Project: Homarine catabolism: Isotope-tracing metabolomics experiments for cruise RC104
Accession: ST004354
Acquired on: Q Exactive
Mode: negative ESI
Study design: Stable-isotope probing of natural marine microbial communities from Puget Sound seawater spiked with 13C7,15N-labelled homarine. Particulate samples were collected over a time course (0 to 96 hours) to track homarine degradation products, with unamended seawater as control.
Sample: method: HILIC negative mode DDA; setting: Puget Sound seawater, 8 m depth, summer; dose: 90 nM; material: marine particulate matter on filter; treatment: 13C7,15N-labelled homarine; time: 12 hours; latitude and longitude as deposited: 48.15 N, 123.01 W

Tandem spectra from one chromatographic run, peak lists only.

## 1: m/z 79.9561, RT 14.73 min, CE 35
MAJOR, > 30 % | 79.956

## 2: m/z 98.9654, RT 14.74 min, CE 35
MAJOR, > 30 % | 98.963
MODERATE, 5–30 % | 81.952

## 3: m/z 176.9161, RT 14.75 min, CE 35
MAJOR, > 30 % | 96.959
MINOR, ≤ 5 % | 176.916

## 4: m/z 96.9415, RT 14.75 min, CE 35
MAJOR, > 30 % | 79.956

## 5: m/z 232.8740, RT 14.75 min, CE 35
MAJOR, > 30 % | 96.959 / 152.917 / 232.874
MODERATE, 5–30 % | 170.927

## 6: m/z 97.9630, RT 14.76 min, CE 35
MAJOR, > 30 % | 97.963
MODERATE, 5–30 % | 80.956 / 81.952

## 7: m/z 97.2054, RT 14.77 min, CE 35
MAJOR, > 30 % | 79.956

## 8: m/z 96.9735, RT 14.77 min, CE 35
MAJOR, > 30 % | 79.956

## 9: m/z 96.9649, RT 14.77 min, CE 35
MAJOR, > 30 % | 79.956

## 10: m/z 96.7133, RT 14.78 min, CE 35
MAJOR, > 30 % | 79.956

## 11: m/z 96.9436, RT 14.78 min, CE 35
MAJOR, > 30 % | 79.956

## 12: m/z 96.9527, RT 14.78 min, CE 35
MAJOR, > 30 % | 79.956

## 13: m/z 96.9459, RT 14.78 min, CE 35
MAJOR, > 30 % | 79.956

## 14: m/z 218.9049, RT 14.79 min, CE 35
MAJOR, > 30 % | 96.959 / 98.955 / 138.936
MODERATE, 5–30 % | 98.963 / 136.939
MINOR, ≤ 5 % | 218.905

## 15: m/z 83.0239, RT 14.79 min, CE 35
MAJOR, > 30 % | 83.024
MINOR, ≤ 5 % | 55.077 / 56.925 / 65.013

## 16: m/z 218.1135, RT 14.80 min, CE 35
MAJOR, > 30 % | 96.959 / 98.955 / 137.940 / 138.937
MODERATE, 5–30 % | 97.958 / 98.963 / 136.939
MINOR, ≤ 5 % | 97.963 / 138.067

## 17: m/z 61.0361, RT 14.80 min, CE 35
MAJOR, > 30 % | 60.992

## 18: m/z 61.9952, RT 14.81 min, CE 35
MAJOR, > 30 % | 61.987 / 61.995

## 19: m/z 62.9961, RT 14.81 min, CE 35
MAJOR, > 30 % | 62.996

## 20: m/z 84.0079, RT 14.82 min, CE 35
MAJOR, > 30 % | 57.033 / 73.006 / 75.959

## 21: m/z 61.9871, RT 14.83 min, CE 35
MAJOR, > 30 % | 61.987 / 61.995
MINOR, ≤ 5 % | 60.992

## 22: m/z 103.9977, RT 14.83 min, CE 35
MAJOR, > 30 % | 60.008
MODERATE, 5–30 % | 68.027 / 70.928 / 73.054 / 74.017 / 80.931

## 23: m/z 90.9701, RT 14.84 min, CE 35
MAJOR, > 30 % | 90.970
MODERATE, 5–30 % | 50.002 / 74.990
MINOR, ≤ 5 % | 59.966 / 64.018 / 65.013 / 75.961 / 79.071

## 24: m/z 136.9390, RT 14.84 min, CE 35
MAJOR, > 30 % | 136.939
MINOR, ≤ 5 % | 136.862 / 136.913 / 137.034

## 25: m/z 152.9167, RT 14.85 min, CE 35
MAJOR, > 30 % | 152.917

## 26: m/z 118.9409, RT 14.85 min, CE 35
MAJOR, > 30 % | 95.951 / 118.941

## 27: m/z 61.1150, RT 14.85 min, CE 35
MAJOR, > 30 % | 60.992

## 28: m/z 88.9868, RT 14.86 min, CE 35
MAJOR, > 30 % | 60.992 / 88.987
MINOR, ≤ 5 % | 59.013 / 72.042 / 83.070

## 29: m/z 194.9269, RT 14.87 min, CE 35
MAJOR, > 30 % | 96.959

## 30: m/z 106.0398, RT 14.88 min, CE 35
MAJOR, > 30 % | 106.040
MODERATE, 5–30 % | 64.018 / 65.013
MINOR, ≤ 5 % | 52.978 / 79.029

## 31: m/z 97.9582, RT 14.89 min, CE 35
MAJOR, > 30 % | 97.958
MINOR, ≤ 5 % | 80.956 / 80.960 / 81.952

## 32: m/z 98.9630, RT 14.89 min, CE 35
MAJOR, > 30 % | 98.963
MODERATE, 5–30 % | 81.952

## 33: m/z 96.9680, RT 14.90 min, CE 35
MAJOR, > 30 % | 79.956

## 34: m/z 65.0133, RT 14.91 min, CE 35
MAJOR, > 30 % | 65.013
MINOR, ≤ 5 % | 62.996

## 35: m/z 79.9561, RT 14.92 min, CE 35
MAJOR, > 30 % | 79.956

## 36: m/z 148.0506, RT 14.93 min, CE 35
MAJOR, > 30 % | 92.049 / 146.096 / 148.051
MODERATE, 5–30 % | 56.004 / 65.013 / 65.997 / 88.000 / 90.886 / 105.044 / 106.040 / 113.112 / 121.040

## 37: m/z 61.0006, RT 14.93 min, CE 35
MAJOR, > 30 % | 60.992

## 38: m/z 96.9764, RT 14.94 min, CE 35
MAJOR, > 30 % | 79.956

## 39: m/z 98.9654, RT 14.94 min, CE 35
MAJOR, > 30 % | 98.963
MODERATE, 5–30 % | 81.952

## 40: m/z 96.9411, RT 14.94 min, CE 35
MAJOR, > 30 % | 79.956

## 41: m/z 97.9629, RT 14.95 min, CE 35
MAJOR, > 30 % | 97.963
MODERATE, 5–30 % | 80.956 / 81.952
MINOR, ≤ 5 % | 80.960

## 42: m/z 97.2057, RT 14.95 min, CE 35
MAJOR, > 30 % | 79.956

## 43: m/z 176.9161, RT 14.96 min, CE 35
MAJOR, > 30 % | 96.959
MINOR, ≤ 5 % | 176.916

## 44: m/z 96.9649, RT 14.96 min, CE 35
MAJOR, > 30 % | 79.956

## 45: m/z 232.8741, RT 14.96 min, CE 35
MAJOR, > 30 % | 96.959 / 152.917 / 232.874
MODERATE, 5–30 % | 170.927

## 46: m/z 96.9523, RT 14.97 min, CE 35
MAJOR, > 30 % | 79.956

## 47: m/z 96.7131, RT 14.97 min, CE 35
MAJOR, > 30 % | 79.956

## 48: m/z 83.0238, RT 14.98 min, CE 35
MAJOR, > 30 % | 83.024
MINOR, ≤ 5 % | 65.013

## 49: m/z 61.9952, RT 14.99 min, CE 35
MAJOR, > 30 % | 61.987 / 61.995

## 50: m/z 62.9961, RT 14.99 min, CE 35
MAJOR, > 30 % | 62.996

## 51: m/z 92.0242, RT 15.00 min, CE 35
MAJOR, > 30 % | 65.013 / 92.024
MODERATE, 5–30 % | 50.002

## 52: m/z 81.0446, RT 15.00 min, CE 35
MAJOR, > 30 % | 81.045
MODERATE, 5–30 % | 65.013
MINOR, ≤ 5 % | 55.978 / 64.018 / 78.958

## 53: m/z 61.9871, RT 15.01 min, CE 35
MAJOR, > 30 % | 61.987 / 61.995

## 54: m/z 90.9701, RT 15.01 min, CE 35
MAJOR, > 30 % | 90.970
MODERATE, 5–30 % | 50.002 / 74.990
MINOR, ≤ 5 % | 59.966 / 64.005 / 64.018 / 80.911

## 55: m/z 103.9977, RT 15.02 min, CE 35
MAJOR, > 30 % | 60.008
MODERATE, 5–30 % | 54.079 / 102.051

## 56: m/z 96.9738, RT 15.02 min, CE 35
MAJOR, > 30 % | 79.956

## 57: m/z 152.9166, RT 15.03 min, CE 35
MAJOR, > 30 % | 152.917

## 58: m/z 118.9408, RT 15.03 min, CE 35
MAJOR, > 30 % | 95.951 / 118.941

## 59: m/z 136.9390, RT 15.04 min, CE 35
MAJOR, > 30 % | 136.939
MINOR, ≤ 5 % | 93.033

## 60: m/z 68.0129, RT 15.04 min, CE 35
MAJOR, > 30 % | 50.002 / 68.013
MINOR, ≤ 5 % | 65.997

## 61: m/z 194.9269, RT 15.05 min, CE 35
MAJOR, > 30 % | 96.959

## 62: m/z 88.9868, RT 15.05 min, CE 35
MAJOR, > 30 % | 60.992 / 88.987
MINOR, ≤ 5 % | 59.013 / 77.005 / 77.068

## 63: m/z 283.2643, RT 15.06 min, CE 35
MAJOR, > 30 % | 283.264
MINOR, ≤ 5 % | 81.984 / 90.095 / 96.959 / 97.105 / 129.126 / 141.059 / 197.106 / 202.857 / 218.130

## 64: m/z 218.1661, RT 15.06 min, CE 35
MAJOR, > 30 % | 96.959 / 98.955 / 137.940 / 138.937
MODERATE, 5–30 % | 97.958 / 98.963 / 136.939
MINOR, ≤ 5 % | 81.062

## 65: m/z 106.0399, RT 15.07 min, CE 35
MAJOR, > 30 % | 106.040
MODERATE, 5–30 % | 64.018 / 65.013
MINOR, ≤ 5 % | 59.995 / 79.029

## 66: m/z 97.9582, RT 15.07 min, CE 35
MAJOR, > 30 % | 97.958
MINOR, ≤ 5 % | 80.956 / 81.952

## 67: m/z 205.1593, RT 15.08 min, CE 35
MAJOR, > 30 % | 205.159
MINOR, ≤ 5 % | 189.128

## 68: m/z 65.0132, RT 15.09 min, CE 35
MAJOR, > 30 % | 65.013
MINOR, ≤ 5 % | 63.961 / 64.005 / 64.969

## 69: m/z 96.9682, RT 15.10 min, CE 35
MAJOR, > 30 % | 79.956

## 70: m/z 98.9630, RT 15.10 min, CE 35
MAJOR, > 30 % | 98.963
MODERATE, 5–30 % | 81.952

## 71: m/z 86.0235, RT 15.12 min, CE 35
MAJOR, > 30 % | 86.024
MODERATE, 5–30 % | 53.280 / 65.673 / 68.059 / 73.285 / 73.619 / 79.159 / 83.611

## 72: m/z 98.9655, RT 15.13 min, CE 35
MAJOR, > 30 % | 98.963
MODERATE, 5–30 % | 81.952

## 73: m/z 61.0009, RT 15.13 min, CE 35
MAJOR, > 30 % | 60.992

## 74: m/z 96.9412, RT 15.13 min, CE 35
MAJOR, > 30 % | 79.956

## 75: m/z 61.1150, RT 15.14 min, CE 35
MAJOR, > 30 % | 60.992

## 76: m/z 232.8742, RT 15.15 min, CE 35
MAJOR, > 30 % | 96.959 / 152.917 / 232.874
MODERATE, 5–30 % | 170.927

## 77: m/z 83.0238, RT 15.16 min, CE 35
MAJOR, > 30 % | 83.024
MINOR, ≤ 5 % | 61.025 / 65.013 / 65.997 / 68.000 / 74.103 / 81.033

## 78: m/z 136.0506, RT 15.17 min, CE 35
MAJOR, > 30 % | 118.040 / 136.051
MODERATE, 5–30 % | 65.013 / 65.997 / 67.029 / 77.013 / 94.029 / 94.040 / 95.024 / 96.032 / 102.952 / 106.040 / 109.040 / 121.027

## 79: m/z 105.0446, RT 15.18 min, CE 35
MAJOR, > 30 % | 105.045
MODERATE, 5–30 % | 64.018 / 65.013
MINOR, ≤ 5 % | 55.288 / 56.493 / 64.789 / 67.459 / 68.425 / 70.426 / 77.681 / 80.452 / 84.363

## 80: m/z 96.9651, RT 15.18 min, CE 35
MAJOR, > 30 % | 79.956

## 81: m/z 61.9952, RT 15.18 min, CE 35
MAJOR, > 30 % | 61.987
MODERATE, 5–30 % | 61.995

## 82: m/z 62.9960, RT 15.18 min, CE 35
MAJOR, > 30 % | 62.996

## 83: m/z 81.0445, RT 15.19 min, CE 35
MAJOR, > 30 % | 81.045
MODERATE, 5–30 % | 64.018 / 65.013
MINOR, ≤ 5 % | 55.980 / 78.958

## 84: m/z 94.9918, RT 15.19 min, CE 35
MAJOR, > 30 % | 76.969
MODERATE, 5–30 % | 94.992

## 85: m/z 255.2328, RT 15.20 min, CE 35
MAJOR, > 30 % | 255.233
MINOR, ≤ 5 % | 78.958 / 96.959 / 96.968 / 97.099 / 118.941 / 156.926 / 174.937 / 236.883

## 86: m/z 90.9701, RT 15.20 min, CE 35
MAJOR, > 30 % | 90.970
MODERATE, 5–30 % | 74.990
MINOR, ≤ 5 % | 50.002 / 54.997 / 59.966 / 62.932 / 62.991 / 63.053 / 70.965 / 76.007

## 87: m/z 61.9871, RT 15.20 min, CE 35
MAJOR, > 30 % | 61.987
MODERATE, 5–30 % | 61.995

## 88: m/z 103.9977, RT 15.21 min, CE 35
MAJOR, > 30 % | 60.008
MODERATE, 5–30 % | 55.927 / 101.949

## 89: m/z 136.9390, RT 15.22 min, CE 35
MAJOR, > 30 % | 136.939
MINOR, ≤ 5 % | 67.029 / 93.033

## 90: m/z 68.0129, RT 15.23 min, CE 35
MAJOR, > 30 % | 50.002 / 68.013
MINOR, ≤ 5 % | 65.997

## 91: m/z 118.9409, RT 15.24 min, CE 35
MAJOR, > 30 % | 95.951 / 118.941
